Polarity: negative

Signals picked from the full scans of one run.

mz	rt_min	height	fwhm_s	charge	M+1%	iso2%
748.148	3.96	3.2e5	21	-	-	-
854.176	3.96	2.4e5	28	-	-	-
997.271	3.96	1.2e5	27	1	44	-
348.063	3.96	1.2e5	3	-	-	-
172.958	3.96	1.1e5	6	-	-	-
891.243	3.96	9.8e4	27	-	-	-
809.165	3.96	7.2e4	34	-	-	-
836.166	3.96	6.2e4	27	-	-	-
795.149	3.96	6.1e4	27	-	-	-
103.000	3.96	5.4e4	6	-	-	-
870.191	3.96	5.2e4	6	-	-	-
747.148	3.96	5.2e4	12	-	-	-
868.191	3.96	4.9e4	31	-	-	-
468.827	3.96	4.8e4	16	-	-	-
750.551	3.96	4.5e4	13	-	-	-
102.976	3.96	4.2e4	10	-	-	-
116.935	3.96	3.9e4	22	-	-	-
141.067	3.98	3.1e5	21	-	-	-
962.204	3.98	1.3e5	33	1	37	-
573.077	3.98	1.1e5	36	1	34	-
956.246	3.98	9.2e4	31	-	-	-
942.194	3.98	9.1e4	36	-	-	-
153.991	3.98	8.6e4	27	-	-	-
215.057	3.98	4.5e4	19	-	-	-
137.036	3.98	4.2e4	13	-	-	-
406.053	3.98	4.0e4	15	-	-	-
504.105	4.00	5.7e4	21	-	-	-
219.015	4.01	3.4e5	21	-	-	-
142.999	4.01	2.8e5	10	-	-	-
195.042	4.01	2.0e5	22	-	-	-
177.041	4.01	2.0e5	37	-	-	-
335.044	4.01	1.8e5	21	-	-	-
477.101	4.01	1.5e5	18	-	-	-
115.040	4.01	1.2e5	48	-	-	-
837.163	4.01	1.2e5	27	1	30	-
157.015	4.01	1.1e5	22	-	-	-
177.031	4.01	9.8e4	22	-	-	-
225.052	4.01	9.2e4	7	-	-	-
266.067	4.01	7.7e4	30	-	-	-
308.063	4.01	5.9e4	9	-	-	-
